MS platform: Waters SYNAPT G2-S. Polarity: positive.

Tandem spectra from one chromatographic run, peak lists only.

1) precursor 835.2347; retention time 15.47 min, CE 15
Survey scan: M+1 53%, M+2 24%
147.0650; 26 / 149.0452; 11 / 207.0324; 29 / 221.0838; 61 / 221.0888; 20 /
222.0853; 34 / 223.0783; 18 / 223.0855; 11 / 255.0877; 22 / 266.9981; 47 /
268.0029; 17 / 268.9966; 25 / 281.0504; 70 / 282.0503; 45 / 283.0471; 54 /
284.0462; 20 / 325.0140; 14 / 341.0162; 36 / 342.0145; 10 / 343.0166; 32 /
355.0696; 100 / 356.0690; 65 / 357.0676; 97 / 358.0713; 17 / 415.0356; 12 /
417.0319; 11 / 431.0905; 11 / 835.2403; 12

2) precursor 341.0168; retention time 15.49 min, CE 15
100.0783; 6 / 122.1004; 4 / 125.1051; 5 / 129.8883; 44 / 142.0905; 7 /
153.1013; 5 / 172.0952; 6 / 186.0654; 4 / 200.1432; 5 / 208.1116; 5 /
236.9497; 5 / 240.2319; 54 / 241.2353; 17 / 296.2909; 20 / 296.9245; 11 /
297.9237; 10 / 302.1366; 5 / 318.1688; 5 / 324.9756; 17 / 324.9847; 62 /
325.0306; 5 / 325.9880; 13 / 326.9580; 33 / 326.9654; 100 / 327.9659; 19 /
327.9720; 9 / 341.0145; 18 / 341.0217; 18

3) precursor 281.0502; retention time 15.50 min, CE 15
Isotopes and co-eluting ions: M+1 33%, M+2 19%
121.9952; 15 / 178.9641; 24 / 179.0012; 9 / 190.9990; 58 / 192.0048; 12 /
192.9774; 10 / 192.9856; 10 / 194.9954; 8 / 202.0500; 9 / 203.0003; 13 /
205.0170; 24 / 207.0305; 34 / 208.0296; 8 / 222.9344; 15 / 236.9520; 7 /
248.9852; 72 / 248.9919; 85 / 249.9879; 29 / 250.9581; 8 / 250.9696; 46 /
250.9853; 7 / 251.0061; 7 / 251.9711; 7 / 265.0196; 100 / 266.0164; 15 /
266.9975; 38 / 267.0148; 8 / 281.0493; 42

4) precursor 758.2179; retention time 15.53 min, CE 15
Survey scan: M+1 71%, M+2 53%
147.0653; 28 / 148.0664; 6 / 149.0446; 5 / 207.0327; 21 / 221.0842; 32 /
222.0844; 6 / 266.9980; 12 / 281.0507; 100 / 282.0527; 32 / 283.0472; 17 /
324.9861; 6 / 326.9652; 19 / 327.9649; 8 / 341.0170; 53 / 342.0178; 15 /
343.0118; 8 / 355.0685; 16 / 356.0703; 4 / 357.0648; 5 / 415.0351; 19 /
416.0341; 6 / 429.0880; 17 / 430.0875; 6 / 431.0829; 5 / 503.1028; 13 /
504.1065; 5 / 505.1046; 4 / 758.2130; 7

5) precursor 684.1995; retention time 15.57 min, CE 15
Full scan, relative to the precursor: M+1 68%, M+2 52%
147.0657; 20 / 149.0442; 8 / 207.0320; 27 / 207.0374; 8 / 208.0347; 6 /
221.0849; 39 / 222.0876; 5 / 266.9990; 29 / 281.0485; 19 / 281.0547; 10 /
282.0456; 7 / 282.0518; 8 / 324.9854; 18 / 325.9846; 7 / 341.0170; 100 /
342.0099; 8 / 342.0159; 21 / 342.0244; 11 / 343.0157; 20 / 355.0709; 33 /
356.0711; 7 / 357.0651; 7 / 359.0286; 7 / 400.9848; 11 / 429.0880; 51 /
430.0906; 14 / 431.0895; 8 / 684.2005; 8

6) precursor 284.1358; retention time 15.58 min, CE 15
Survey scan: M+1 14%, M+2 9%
175.0878; 17 / 176.9766; 15 / 178.9644; 32 / 180.9453; 15 / 195.1168; 18 /
207.1042; 15 / 213.0035; 17 / 222.9387; 59 / 242.9283; 44 / 250.9653; 100 /
250.9712; 80 / 250.9822; 17 / 251.9696; 44 / 251.9902; 15 / 252.9471; 82 /
253.9395; 19 / 254.9246; 20 / 266.9963; 55 / 267.0060; 26 / 267.0181; 25 /
267.9935; 30 / 268.9704; 23 / 268.9753; 39 / 268.9830; 24 / 268.9919; 24 /
269.9725; 15 / 270.9736; 30 / 273.1518; 16

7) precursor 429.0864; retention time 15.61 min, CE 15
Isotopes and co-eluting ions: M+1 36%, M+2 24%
118.0840; 5 / 132.9976; 8 / 136.0616; 10 / 145.1035; 6 / 147.0665; 100 /
149.0442; 13 / 149.0503; 8 / 186.1223; 6 / 205.1178; 5 / 207.0345; 25 /
214.1068; 6 / 232.0837; 8 / 246.1806; 8 / 279.7599; 6 / 309.2817; 6 /
311.2927; 6 / 312.2943; 17 / 324.9869; 61 / 325.9846; 18 / 325.9923; 6 /
326.9525; 6 / 326.9615; 27 / 326.9674; 41 / 326.9807; 7 / 326.9905; 13 /
341.0164; 94 / 342.0167; 35 / 343.0096; 20

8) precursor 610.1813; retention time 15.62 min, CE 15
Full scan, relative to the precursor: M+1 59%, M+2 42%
147.0663; 26 / 149.0453; 8 / 185.0383; 10 / 207.0308; 6 / 221.0841; 50 /
222.0858; 8 / 231.0399; 13 / 231.0455; 11 / 250.9685; 11 / 266.9982; 64 /
267.9959; 10 / 268.0012; 7 / 281.0485; 41 / 281.0556; 17 / 283.0477; 7 /
326.9697; 8 / 327.9604; 8 / 339.0390; 6 / 355.0699; 100 / 356.0666; 29 /
356.0778; 8 / 357.0663; 15 / 357.0765; 6 / 384.9497; 7 / 400.9794; 11 /
400.9901; 10 / 484.1056; 6 / 610.1884; 6

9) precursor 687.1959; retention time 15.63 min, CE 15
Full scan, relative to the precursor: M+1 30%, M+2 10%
147.0685; 28 / 148.0648; 14 / 149.0436; 15 / 149.0604; 16 / 207.0320; 100 /
208.0305; 26 / 209.0346; 21 / 221.0848; 57 / 222.0826; 29 / 223.0771; 16 /
266.9964; 36 / 268.9909; 19 / 268.9970; 22 / 281.0486; 29 / 283.0447; 16 /
326.9866; 17 / 341.0183; 68 / 342.0128; 41 / 342.0201; 34 / 343.0167; 98 /
344.0239; 15 / 355.0673; 29 / 356.0669; 24 / 357.0677; 29 / 402.9871; 16 /
429.0912; 16 / 431.0779; 15 / 431.0858; 34

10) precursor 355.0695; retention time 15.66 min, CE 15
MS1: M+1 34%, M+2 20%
153.0716; 3 / 167.9146; 15 / 176.0444; 8 / 178.9632; 12 / 206.9979; 5 /
222.9359; 17 / 242.2036; 4 / 248.9948; 3 / 250.0926; 4 / 250.9678; 67 /
251.9686; 27 / 252.9448; 5 / 252.9639; 10 / 252.9697; 3 / 266.9979; 100 /
267.9985; 42 / 268.9950; 6 / 269.0014; 8 / 297.9074; 3 / 323.9799; 7 /
324.9819; 14 / 326.9611; 8 / 326.9678; 7 / 332.9747; 5 / 339.0420; 3 /
341.0204; 4 / 342.0295; 4 / 355.0664; 9

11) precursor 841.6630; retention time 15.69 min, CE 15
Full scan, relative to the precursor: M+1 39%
136.0744; 12 / 221.0857; 5 / 330.9621; 6 / 341.2708; 7 / 355.0717; 13 /
427.2981; 6 / 454.2372; 19 / 537.4769; 5 / 545.4496; 5 / 547.4690; 11 /
573.4809; 7 / 576.7041; 13 / 642.5916; 7 / 684.1364; 9 / 705.4315; 5 /
715.7389; 5 / 724.3907; 7 / 734.8783; 5 / 749.9500; 7 / 771.2628; 8 /
777.3956; 7 / 800.6044; 6 / 814.6232; 5 / 822.8938; 9 / 826.5400; 5 /
830.9356; 6 / 836.0892; 6 / 841.6564; 100

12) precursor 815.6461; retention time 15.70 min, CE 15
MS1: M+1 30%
141.1454; 7 / 184.0737; 27 / 225.0376; 6 / 236.1986; 6 / 263.0164; 7 /
263.1444; 9 / 281.0468; 12 / 281.0555; 11 / 282.0464; 10 / 282.0555; 10 /
318.9450; 7 / 319.9443; 7 / 326.9678; 9 / 329.1651; 6 / 341.0201; 18 /
402.9814; 6 / 415.0280; 13 / 546.8389; 7 / 547.4699; 22 / 559.4734; 13 /
597.0842; 6 / 609.3704; 8 / 675.5352; 11 / 714.2169; 7 / 714.7380; 10 /
731.5582; 7 / 735.6583; 10 / 815.6526; 100

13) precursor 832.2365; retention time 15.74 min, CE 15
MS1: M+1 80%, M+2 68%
147.0663; 24 / 149.0455; 9 / 207.0324; 20 / 207.0375; 6 / 221.0844; 52 /
222.0856; 8 / 251.1287; 6 / 266.9991; 32 / 268.9962; 5 / 281.0502; 74 /
282.0467; 8 / 282.0533; 21 / 283.0445; 6 / 326.9637; 10 / 341.0161; 26 /
342.0154; 6 / 343.0135; 7 / 355.0689; 100 / 356.0692; 37 / 357.0603; 6 /
357.0706; 11 / 400.9819; 10 / 402.9829; 5 / 415.0321; 7 / 429.0877; 10 /
430.0866; 5 / 503.1038; 7 / 832.2366; 15

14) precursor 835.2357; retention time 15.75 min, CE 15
147.0674; 21 / 149.0437; 18 / 207.0314; 15 / 221.0850; 79 / 222.0830; 16 /
222.0910; 14 / 223.0805; 34 / 266.9984; 31 / 267.9977; 35 / 281.0497; 100 /
282.0462; 30 / 282.0530; 35 / 283.0417; 18 / 283.0498; 28 / 326.9658; 17 /
327.9677; 14 / 341.0184; 15 / 342.0179; 23 / 355.0697; 95 / 356.0691; 72 /
357.0663; 87 / 358.0682; 23 / 402.9770; 15 / 417.0351; 19 / 537.4908; 15 /
563.5021; 44 / 565.5160; 15 / 835.2402; 14

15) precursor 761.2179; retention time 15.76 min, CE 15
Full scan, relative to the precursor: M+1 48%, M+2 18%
147.0659; 38 / 207.0319; 34 / 218.8564; 15 / 221.0808; 16 / 221.0860; 16 /
222.0860; 16 / 281.0491; 100 / 282.0515; 63 / 283.0456; 38 / 283.0529; 27 /
284.0485; 14 / 326.9664; 12 / 327.9659; 14 / 328.9625; 14 / 341.0117; 13 /
341.0204; 14 / 342.0154; 20 / 342.0285; 13 / 343.0108; 22 / 343.0189; 18 /
344.0174; 11 / 356.0703; 14 / 358.0684; 10 / 417.0346; 21 / 430.0875; 10 /
505.1059; 11 / 506.1028; 13 / 761.2109; 12

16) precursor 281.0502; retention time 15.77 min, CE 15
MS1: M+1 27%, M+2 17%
100.0759; 7 / 178.9670; 9 / 178.9992; 22 / 190.9960; 8 / 191.0013; 31 /
192.0001; 8 / 192.9805; 10 / 194.9941; 6 / 195.0017; 6 / 201.0474; 6 /
202.0516; 17 / 203.0005; 6 / 205.0159; 31 / 207.0329; 17 / 208.0315; 6 /
222.9382; 6 / 248.9895; 100 / 249.9911; 30 / 250.9646; 14 / 250.9716; 24 /
250.9861; 22 / 251.9847; 8 / 265.0190; 60 / 266.0194; 25 / 266.9963; 19 /
267.0071; 6 / 267.0161; 7 / 281.0500; 48

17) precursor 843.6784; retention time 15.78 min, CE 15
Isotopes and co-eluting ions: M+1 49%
105.0697; 3 / 119.0873; 4 / 135.0791; 3 / 188.8942; 3 / 245.2258; 2 /
246.1205; 2 / 267.0048; 3 / 355.0674; 5 / 369.7132; 3 / 375.9637; 2 /
388.1562; 61 / 388.1835; 2 / 388.2362; 2 / 547.4608; 5 / 547.4769; 3 /
548.4755; 2 / 549.4845; 7 / 551.4976; 2 / 561.4860; 2 / 573.4865; 3 /
575.4877; 4 / 575.5024; 12 / 575.5150; 3 / 640.0818; 3 / 678.3102; 2 /
810.5010; 2 / 816.6550; 2 / 843.6764; 100

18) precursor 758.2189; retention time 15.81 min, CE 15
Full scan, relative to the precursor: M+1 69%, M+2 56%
147.0660; 22 / 149.0449; 7 / 207.0325; 18 / 221.0839; 28 / 222.0841; 5 /
266.9983; 12 / 281.0503; 100 / 282.0513; 25 / 283.0469; 12 / 324.9847; 7 /
326.9654; 15 / 328.9668; 3 / 341.0168; 42 / 342.0152; 11 / 342.0244; 5 /
343.0163; 9 / 355.0696; 13 / 356.0691; 7 / 357.0663; 4 / 415.0352; 11 /
416.0376; 6 / 417.0349; 4 / 429.0880; 14 / 430.0866; 4 / 503.1072; 11 /
504.1055; 5 / 505.1059; 4 / 758.2187; 9

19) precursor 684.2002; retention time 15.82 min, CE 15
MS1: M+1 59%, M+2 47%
104.1272; 4 / 147.0661; 33 / 148.0651; 5 / 149.0459; 9 / 207.0325; 41 /
208.0317; 10 / 221.0838; 39 / 222.0857; 8 / 223.0616; 4 / 266.9987; 30 /
267.9984; 11 / 268.9970; 6 / 281.0506; 23 / 324.9847; 12 / 325.9847; 5 /
341.0165; 100 / 342.0183; 35 / 343.0151; 18 / 355.0687; 39 / 356.0683; 11 /
357.0657; 8 / 359.0244; 4 / 400.9832; 15 / 401.9804; 6 / 429.0885; 43 /
430.0870; 21 / 431.0865; 14 / 684.1991; 6

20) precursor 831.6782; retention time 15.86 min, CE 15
147.0654; 24 / 149.0455; 6 / 207.0328; 21 / 221.0845; 51 / 222.0849; 4 /
223.0812; 6 / 266.9987; 30 / 267.9962; 4 / 281.0510; 73 / 282.0462; 7 /
282.0534; 10 / 283.0480; 6 / 324.9858; 4 / 326.9649; 14 / 341.0176; 33 /
342.0151; 7 / 343.0124; 4 / 355.0691; 100 / 356.0696; 24 / 357.0676; 14 /
400.9831; 17 / 415.0318; 7 / 415.0424; 4 / 416.0390; 4 / 429.0863; 6 /
507.7801; 4 / 561.4904; 4 / 831.6807; 13

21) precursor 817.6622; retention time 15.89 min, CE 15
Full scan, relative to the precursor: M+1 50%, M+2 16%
123.1179; 4 / 221.0889; 3 / 233.2237; 3 / 236.2312; 3 / 283.0467; 3 /
311.2511; 3 / 313.2750; 3 / 355.9919; 3 / 357.0757; 4 / 452.0446; 4 /
523.4552; 3 / 535.4305; 3 / 535.4610; 3 / 547.4657; 8 / 547.4770; 11 /
549.4809; 12 / 549.4895; 21 / 561.4715; 4 / 561.4911; 3 / 575.5073; 5 /
577.5137; 4 / 589.5099; 3 / 605.0829; 3 / 649.3682; 4 / 789.6207; 3 /
802.1935; 3 / 803.7249; 3 / 817.6614; 100

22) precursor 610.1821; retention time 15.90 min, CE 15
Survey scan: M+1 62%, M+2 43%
147.0663; 23 / 149.0473; 7 / 207.0354; 8 / 221.0835; 49 / 221.0899; 11 /
222.0856; 7 / 223.0852; 7 / 231.0436; 15 / 250.9701; 7 / 265.0231; 7 /
266.9980; 79 / 267.9995; 12 / 268.9985; 12 / 281.0506; 46 / 282.0481; 14 /
282.0572; 7 / 283.0484; 8 / 283.2632; 6 / 285.0081; 10 / 326.9661; 17 /
355.0678; 100 / 356.0665; 20 / 356.0745; 16 / 357.0655; 17 / 384.9567; 7 /
400.9854; 23 / 401.9796; 7 / 415.0309; 10

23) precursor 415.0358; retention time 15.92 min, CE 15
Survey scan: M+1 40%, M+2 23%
121.0657; 3 / 147.0673; 5 / 149.0398; 2 / 184.0767; 2 / 234.1324; 4 /
266.0504; 5 / 296.9114; 2 / 296.9185; 9 / 307.1348; 2 / 312.9253; 3 /
314.9362; 6 / 316.1227; 2 / 319.2747; 8 / 326.8539; 2 / 326.9647; 100 /
327.9648; 27 / 328.9678; 17 / 336.2151; 2 / 346.9715; 4 / 355.3420; 2 /
382.9725; 3 / 384.9533; 27 / 399.0023; 3 / 400.2475; 3 / 400.9871; 12 /
415.0368; 7

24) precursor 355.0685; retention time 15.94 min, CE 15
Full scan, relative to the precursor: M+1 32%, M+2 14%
161.1301; 4 / 178.9635; 9 / 179.9671; 3 / 206.9988; 6 / 222.9358; 13 /
223.9381; 3 / 224.9337; 6 / 228.8035; 11 / 250.9675; 100 / 251.9671; 26 /
252.9602; 3 / 252.9660; 8 / 253.7520; 3 / 254.9237; 3 / 266.9992; 94 /
267.9996; 35 / 268.9784; 3 / 268.9954; 18 / 269.9856; 3 / 270.2019; 3 /
288.1122; 3 / 324.9850; 18 / 325.9861; 4 / 326.9609; 5 / 326.9688; 16 /
339.1836; 5 / 341.0145; 12 / 355.0633; 3

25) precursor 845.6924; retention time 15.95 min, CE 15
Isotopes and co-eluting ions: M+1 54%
219.2103; 3 / 243.1930; 3 / 263.2364; 3 / 265.7460; 2 / 281.0512; 3 /
364.7299; 5 / 423.9008; 21 / 472.1634; 3 / 519.6787; 3 / 522.8729; 4 /
549.4795; 20 / 549.4954; 7 / 550.4839; 3 / 551.4946; 3 / 551.5090; 7 /
563.4980; 3 / 573.4775; 3 / 575.5002; 57 / 576.5099; 4 / 577.5181; 20 /
577.5385; 4 / 594.1068; 2 / 599.4996; 3 / 603.5337; 3 / 605.5402; 4 /
843.6945; 3 / 843.7511; 3 / 845.6938; 100

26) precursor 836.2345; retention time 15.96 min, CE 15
147.0658; 33 / 207.0307; 35 / 221.0826; 63 / 222.0885; 30 / 223.0823; 36 /
281.0492; 78 / 282.0511; 62 / 283.0533; 33 / 284.0476; 24 / 341.0204; 34 /
342.0131; 24 / 343.0127; 31 / 355.0689; 70 / 356.0697; 78 / 357.0678; 100 /
358.0662; 51 / 537.4854; 67 / 551.4962; 82 / 552.5128; 26 / 563.4933; 45 /
563.5085; 31 / 564.5060; 48 / 565.5019; 40 / 565.5118; 57 / 565.5230; 89 /
566.5172; 37 / 577.5136; 27 / 836.2465; 25

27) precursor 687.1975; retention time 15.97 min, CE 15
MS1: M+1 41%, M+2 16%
147.0644; 19 / 147.0690; 22 / 149.0638; 17 / 207.0291; 24 / 207.0356; 24 /
208.0328; 25 / 221.0861; 49 / 222.0841; 36 / 223.0808; 35 / 266.9987; 28 /
268.9949; 22 / 281.0526; 33 / 282.0523; 16 / 283.0530; 19 / 341.0144; 39 /
342.0182; 69 / 343.0169; 100 / 344.0091; 19 / 344.0169; 37 / 355.0706; 42 /
356.0742; 17 / 357.0689; 43 / 358.0653; 17 / 430.0933; 19 / 431.0810; 44 /
431.0918; 24 / 432.0871; 19 / 687.1930; 16

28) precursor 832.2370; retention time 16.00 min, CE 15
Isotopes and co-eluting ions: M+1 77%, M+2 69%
147.0663; 18 / 207.0331; 16 / 221.0842; 52 / 222.0835; 9 / 265.0187; 4 /
266.9985; 34 / 267.9988; 6 / 281.0506; 77 / 282.0508; 19 / 283.0485; 12 /
326.9656; 12 / 341.0174; 30 / 342.0176; 10 / 343.0149; 3 / 355.0681; 100 /
356.0665; 22 / 356.0744; 15 / 357.0660; 10 / 357.0724; 5 / 400.9789; 8 /
401.9792; 4 / 415.0347; 10 / 416.0360; 6 / 429.0857; 13 / 430.0876; 5 /
503.1035; 4 / 504.1070; 4 / 832.2353; 13

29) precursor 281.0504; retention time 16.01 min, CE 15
126.9768; 5 / 138.1233; 16 / 178.9654; 5 / 179.0005; 13 / 191.0021; 20 /
191.9987; 8 / 193.9841; 5 / 201.0494; 9 / 202.0440; 6 / 202.0493; 23 /
202.9989; 13 / 205.0158; 21 / 207.0288; 7 / 207.0356; 6 / 225.0407; 5 /
244.2032; 5 / 248.9883; 100 / 249.9861; 21 / 249.9926; 8 / 250.9625; 13 /
250.9709; 17 / 250.9829; 7 / 252.9652; 7 / 265.0201; 44 / 266.0221; 7 /
267.0004; 26 / 268.9793; 7 / 281.0522; 37

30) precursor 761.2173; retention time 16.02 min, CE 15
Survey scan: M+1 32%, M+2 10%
147.0663; 21 / 148.0696; 8 / 149.0627; 9 / 207.0317; 22 / 208.0365; 9 /
209.0269; 9 / 221.0836; 25 / 222.0859; 14 / 267.0004; 8 / 281.0500; 100 /
282.0515; 64 / 283.0471; 61 / 284.0498; 8 / 326.9604; 8 / 341.0138; 30 /
341.0241; 8 / 342.0161; 24 / 343.0131; 42 / 344.0135; 13 / 355.0701; 13 /
356.0715; 17 / 357.0660; 8 / 415.0331; 8 / 417.0383; 7 / 431.0834; 9 /
432.0846; 15 / 505.1062; 14 / 761.2195; 14

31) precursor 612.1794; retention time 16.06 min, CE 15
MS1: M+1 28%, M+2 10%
147.0647; 40 / 149.0477; 19 / 149.0629; 20 / 207.0338; 16 / 221.0849; 100 /
222.0839; 16 / 223.0827; 19 / 223.0891; 15 / 231.0444; 53 / 266.9988; 95 /
268.0001; 70 / 268.9908; 25 / 268.9981; 67 / 281.0509; 55 / 282.0459; 29 /
282.0535; 17 / 283.0507; 43 / 355.0700; 69 / 356.0668; 90 / 356.0782; 14 /
357.0619; 27 / 357.0712; 74 / 358.0697; 32 / 400.9808; 20 / 401.9795; 16 /
402.9760; 26 / 402.9884; 24 / 612.1799; 15

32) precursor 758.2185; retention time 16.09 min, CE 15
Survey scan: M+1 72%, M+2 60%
147.0661; 28 / 149.0451; 7 / 207.0323; 23 / 221.0849; 25 / 222.0847; 9 /
265.0192; 4 / 266.9987; 12 / 281.0510; 100 / 282.0508; 27 / 283.0480; 16 /
324.9878; 6 / 326.9659; 17 / 327.9666; 5 / 341.0171; 50 / 342.0164; 15 /
343.0166; 9 / 355.0707; 15 / 356.0717; 6 / 415.0356; 15 / 416.0375; 9 /
429.0820; 6 / 429.0907; 12 / 430.0829; 4 / 503.1020; 11 / 504.1092; 4 /
505.1033; 4 / 758.2098; 5 / 758.2268; 4

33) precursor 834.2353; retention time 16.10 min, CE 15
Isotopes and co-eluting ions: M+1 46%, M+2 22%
147.0653; 36 / 207.0347; 20 / 208.0329; 12 / 221.0848; 67 / 222.0842; 29 /
223.0819; 24 / 266.9977; 39 / 267.9967; 17 / 268.9953; 19 / 281.0453; 28 /
281.0512; 87 / 282.0517; 33 / 283.0486; 29 / 284.0480; 11 / 341.0162; 32 /
342.0178; 23 / 343.0146; 14 / 355.0698; 100 / 356.0663; 43 / 356.0734; 31 /
357.0658; 51 / 358.0687; 12 / 400.9861; 9 / 415.0356; 9 / 416.0344; 11 /
430.0877; 9 / 563.5000; 18 / 834.2316; 22

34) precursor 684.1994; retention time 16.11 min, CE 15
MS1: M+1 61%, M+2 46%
147.0659; 23 / 149.0443; 5 / 207.0321; 30 / 208.0334; 4 / 221.0841; 39 /
222.0846; 9 / 266.9986; 26 / 267.9998; 7 / 281.0496; 22 / 282.0487; 4 /
324.9872; 8 / 325.9859; 4 / 341.0176; 100 / 342.0161; 30 / 343.0140; 17 /
355.0686; 39 / 356.0682; 12 / 357.0673; 8 / 400.9799; 8 / 400.9901; 4 /
401.9841; 4 / 402.9818; 4 / 429.0866; 35 / 429.0942; 14 / 430.0909; 15 /
431.0840; 12 / 432.0850; 4 / 684.2070; 6

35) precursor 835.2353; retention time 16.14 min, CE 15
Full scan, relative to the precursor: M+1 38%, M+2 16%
147.0670; 30 / 148.0656; 18 / 207.0323; 21 / 217.9543; 13 / 221.0853; 57 /
222.0863; 38 / 223.0822; 36 / 266.9987; 54 / 267.9989; 31 / 268.9944; 31 /
281.0515; 100 / 282.0526; 56 / 283.0493; 54 / 341.0188; 25 / 342.0195; 23 /
343.0102; 22 / 355.0685; 78 / 355.0756; 30 / 356.0673; 95 / 357.0655; 73 /
358.0687; 16 / 400.9832; 16 / 431.0856; 12 / 537.4808; 12 / 551.4982; 18 /
563.5035; 19 / 565.5175; 48 / 835.2352; 30

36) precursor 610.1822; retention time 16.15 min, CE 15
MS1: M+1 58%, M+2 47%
147.0651; 24 / 149.0456; 7 / 221.0834; 50 / 222.0855; 7 / 223.0835; 5 /
231.0434; 5 / 232.7932; 5 / 250.9674; 6 / 266.9989; 78 / 267.9964; 17 /
268.9942; 10 / 281.0512; 51 / 282.0507; 14 / 283.0449; 4 / 283.0528; 5 /
283.2656; 4 / 285.0098; 7 / 326.9638; 12 / 327.9670; 5 / 355.0699; 100 /
356.0707; 37 / 357.0654; 23 / 400.9845; 29 / 401.9780; 4 / 401.9894; 6 /
402.9827; 5 / 415.0332; 4 / 610.1814; 5

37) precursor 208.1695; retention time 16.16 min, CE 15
107.0743; 3 / 108.0812; 4 / 119.0689; 3 / 120.0794; 4 / 122.0966; 3 /
123.0731; 3 / 136.0768; 6 / 138.0943; 4 / 148.0743; 4 / 151.0974; 5 /
162.0911; 19 / 163.0987; 5 / 165.0740; 3 / 165.1140; 7 / 176.1071; 20 /
176.1138; 4 / 177.1128; 34 / 178.1238; 58 / 179.1196; 5 / 179.1266; 4 /
192.1378; 88 / 193.1452; 56 / 193.1717; 3 / 194.1441; 7 / 194.1501; 4 /
194.1752; 3 / 202.9520; 3 / 208.1700; 100

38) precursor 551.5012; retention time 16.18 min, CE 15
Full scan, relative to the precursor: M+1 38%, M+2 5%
123.1197; 11 / 135.1171; 15 / 160.9027; 9 / 183.1077; 9 / 280.2683; 11 /
281.0482; 10 / 283.2619; 12 / 294.2057; 10 / 296.3239; 12 / 296.3321; 23 /
297.8264; 79 / 298.3446; 100 / 299.3511; 30 / 314.2737; 13 / 324.9833; 9 /
356.7555; 46 / 384.1413; 12 / 385.0662; 14 / 401.2625; 14 / 438.8484; 9 /
447.7334; 12 / 471.3913; 13 / 483.1372; 10 / 495.2845; 18 / 534.9745; 16 /
538.4387; 16 / 551.4950; 39 / 551.5051; 49

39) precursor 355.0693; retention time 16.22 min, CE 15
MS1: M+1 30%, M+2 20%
126.1459; 5 / 145.0987; 3 / 161.1432; 4 / 178.9652; 8 / 179.1211; 4 /
180.9616; 3 / 222.9324; 10 / 222.9393; 4 / 223.9376; 5 / 240.9465; 4 /
250.9676; 61 / 251.9682; 9 / 252.9641; 7 / 252.9704; 5 / 266.9993; 100 /
268.0020; 20 / 268.9816; 12 / 268.9941; 9 / 269.0011; 5 / 269.9987; 7 /
270.2444; 11 / 285.0117; 4 / 324.9880; 18 / 325.1610; 4 / 326.9630; 10 /
339.1858; 10 / 340.0391; 5 / 340.1896; 4

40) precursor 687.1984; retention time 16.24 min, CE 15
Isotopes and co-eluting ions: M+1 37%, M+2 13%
147.0662; 53 / 207.0314; 25 / 208.0321; 32 / 209.0321; 23 / 221.0842; 39 /
221.2013; 17 / 222.0835; 16 / 223.0815; 21 / 267.0007; 22 / 268.0016; 14 /
268.9960; 24 / 281.0456; 16 / 281.0561; 14 / 282.0551; 14 / 283.0501; 24 /
311.0316; 37 / 326.9851; 18 / 341.0172; 48 / 342.0171; 49 / 343.0161; 100 /
344.0179; 30 / 355.0646; 18 / 356.0666; 17 / 357.0674; 22 / 430.0845; 34 /
431.0858; 56 / 432.0792; 18 / 687.2010; 25

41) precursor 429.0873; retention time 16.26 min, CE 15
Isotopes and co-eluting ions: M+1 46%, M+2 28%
118.8572; 11 / 147.0662; 83 / 149.0462; 29 / 150.0421; 16 / 207.0305; 21 /
224.7903; 100 / 270.1895; 13 / 311.2961; 28 / 312.2939; 16 / 324.3244; 11 /
324.9805; 21 / 324.9887; 47 / 325.3304; 11 / 325.9858; 22 / 326.9593; 24 /
326.9703; 24 / 326.9798; 12 / 326.9890; 10 / 341.0127; 99 / 341.0223; 90 /
342.0141; 38 / 342.0222; 45 / 343.0142; 22 / 343.0256; 13 / 344.0165; 9 /
399.0068; 12 / 400.9788; 20 / 404.3420; 11

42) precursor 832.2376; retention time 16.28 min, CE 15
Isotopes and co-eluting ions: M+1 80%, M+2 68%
147.0662; 18 / 149.0453; 6 / 207.0325; 19 / 221.0844; 49 / 222.0862; 7 /
266.9952; 9 / 267.0007; 20 / 267.9959; 5 / 268.0015; 5 / 281.0505; 77 /
282.0524; 20 / 283.0457; 4 / 283.0529; 6 / 326.9665; 15 / 341.0182; 33 /
342.0162; 7 / 343.0160; 4 / 355.0693; 100 / 356.0701; 30 / 357.0679; 15 /
400.9843; 8 / 401.9814; 3 / 415.0339; 14 / 416.0355; 6 / 429.0877; 4 /
430.0872; 4 / 832.2287; 8 / 832.2484; 4

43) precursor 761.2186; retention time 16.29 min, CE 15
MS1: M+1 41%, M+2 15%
147.0667; 47 / 148.0681; 19 / 149.0635; 13 / 207.0322; 44 / 208.0328; 12 /
221.0839; 34 / 222.0859; 18 / 223.0823; 18 / 281.0508; 86 / 282.0509; 50 /
283.0486; 100 / 284.0451; 20 / 285.0515; 10 / 305.0708; 9 / 328.9637; 18 /
341.0160; 39 / 342.0198; 31 / 342.0283; 11 / 343.0153; 36 / 343.0221; 13 /
355.0711; 14 / 356.0719; 13 / 357.0586; 13 / 357.0711; 10 / 417.0329; 28 /
431.0770; 11 / 432.0849; 9 / 505.0992; 11

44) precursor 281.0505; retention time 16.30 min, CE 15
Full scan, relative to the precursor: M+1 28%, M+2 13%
122.0972; 7 / 176.9850; 8 / 178.9632; 16 / 178.9975; 6 / 179.0030; 10 /
182.9853; 7 / 191.0022; 32 / 192.9812; 11 / 195.0000; 6 / 196.1048; 9 /
201.0478; 12 / 202.0488; 29 / 203.0024; 12 / 205.0191; 18 / 207.0335; 12 /
209.0310; 7 / 238.1091; 7 / 240.2277; 8 / 242.2461; 6 / 248.9877; 100 /
249.9904; 14 / 250.9677; 36 / 250.9847; 12 / 250.9924; 12 / 252.9834; 7 /
265.0190; 79 / 266.0189; 7 / 281.0528; 21

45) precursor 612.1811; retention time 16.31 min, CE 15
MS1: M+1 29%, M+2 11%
147.0671; 52 / 148.0676; 13 / 209.0305; 14 / 221.0808; 22 / 221.0873; 35 /
222.0859; 35 / 223.0858; 27 / 252.9654; 14 / 262.1158; 53 / 265.0237; 16 /
266.9975; 74 / 267.0056; 19 / 267.9998; 77 / 268.9914; 32 / 268.9985; 37 /
281.0523; 81 / 282.0522; 52 / 282.0586; 16 / 283.0443; 38 / 283.0515; 21 /
355.0690; 100 / 356.0691; 85 / 357.0640; 66 / 357.0729; 39 / 401.9888; 24 /
402.9859; 28 / 403.9763; 13 / 612.1782; 13

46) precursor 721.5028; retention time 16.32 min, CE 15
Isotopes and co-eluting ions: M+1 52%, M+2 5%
111.0808; 49 / 111.1193; 85 / 137.1334; 95 / 208.0248; 44 / 272.8160; 43 /
281.0538; 49 / 291.2333; 52 / 300.2535; 51 / 308.2905; 48 / 326.3048; 44 /
367.1081; 43 / 381.3772; 46 / 395.8090; 46 / 427.3094; 44 / 433.1930; 56 /
450.3595; 44 / 453.3762; 46 / 467.3860; 100 / 484.3919; 52 / 489.9928; 48 /
558.1149; 48 / 579.1947; 44 / 593.5484; 44 / 619.5886; 51 / 679.1931; 44 /
704.7430; 61 / 705.7295; 98 / 719.5433; 48

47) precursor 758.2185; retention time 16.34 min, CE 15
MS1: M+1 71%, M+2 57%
147.0659; 22 / 149.0455; 5 / 207.0327; 20 / 208.0320; 4 / 221.0843; 26 /
266.9984; 10 / 281.0506; 100 / 282.0515; 24 / 283.0457; 5 / 283.0525; 8 /
326.9656; 14 / 327.9676; 4 / 341.0168; 39 / 342.0139; 7 / 342.0209; 7 /
343.0145; 8 / 355.0698; 16 / 400.9841; 4 / 415.0328; 12 / 415.0424; 6 /
416.0361; 4 / 417.0344; 4 / 429.0888; 14 / 430.0858; 5 / 503.1048; 11 /
504.1049; 4 / 758.2089; 4 / 758.2263; 11

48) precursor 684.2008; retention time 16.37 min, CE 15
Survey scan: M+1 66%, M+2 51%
147.0655; 20 / 149.0446; 7 / 207.0320; 29 / 208.0330; 5 / 221.0843; 36 /
222.0838; 9 / 225.0449; 4 / 266.9984; 30 / 267.9969; 5 / 268.9951; 5 /
281.0503; 24 / 282.0496; 5 / 324.9801; 4 / 324.9873; 9 / 325.9840; 4 /
341.0173; 100 / 342.0175; 29 / 343.0139; 19 / 355.0686; 38 / 356.0702; 14 /
357.0656; 6 / 359.0248; 4 / 400.9832; 17 / 402.9756; 5 / 429.0869; 43 /
430.0878; 21 / 431.0848; 10 / 684.2017; 9

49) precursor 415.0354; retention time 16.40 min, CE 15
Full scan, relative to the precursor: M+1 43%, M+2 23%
117.0685; 3 / 135.1070; 3 / 139.0541; 6 / 147.0609; 3 / 149.0239; 3 /
186.1284; 4 / 239.1283; 4 / 250.1864; 3 / 250.9683; 5 / 257.1493; 3 /
265.1437; 3 / 268.9978; 3 / 296.9165; 9 / 312.9514; 4 / 326.9662; 100 /
327.9680; 36 / 328.2783; 3 / 328.9579; 5 / 328.9667; 12 / 333.6572; 3 /
336.7909; 3 / 344.9729; 3 / 352.3970; 2 / 384.9476; 14 / 386.9653; 3 /
399.0108; 5 / 400.9813; 9 / 415.0373; 6

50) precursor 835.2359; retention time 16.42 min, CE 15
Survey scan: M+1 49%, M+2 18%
147.0661; 25 / 148.0670; 14 / 207.0325; 22 / 208.0317; 16 / 221.0840; 71 /
222.0854; 33 / 223.0840; 19 / 267.0006; 39 / 267.9999; 19 / 268.9910; 15 /
268.9983; 18 / 281.0516; 90 / 282.0507; 70 / 283.0509; 37 / 326.9618; 10 /
341.0146; 21 / 342.0194; 18 / 343.0136; 28 / 355.0691; 100 / 356.0630; 21 /
356.0742; 36 / 357.0692; 99 / 358.0689; 22 / 417.0322; 11 / 430.0899; 9 /
431.0853; 14 / 537.4827; 12 / 835.2294; 20

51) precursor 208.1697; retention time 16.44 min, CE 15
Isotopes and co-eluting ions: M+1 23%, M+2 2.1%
115.9597; 14 / 122.0597; 3 / 123.0697; 3 / 136.0762; 3 / 138.0963; 3 /
146.0093; 3 / 148.0772; 4 / 150.0897; 2 / 151.0982; 2 / 151.1247; 2 /
154.1199; 2 / 162.0922; 20 / 163.0946; 7 / 164.1096; 3 / 176.1077; 25 /
177.1108; 6 / 177.1167; 12 / 178.1237; 58 / 179.1228; 8 / 191.0031; 4 /
192.1375; 90 / 192.1421; 26 / 193.1467; 48 / 193.1688; 5 / 194.1363; 3 /
194.1466; 8 / 194.7985; 3 / 208.1690; 100
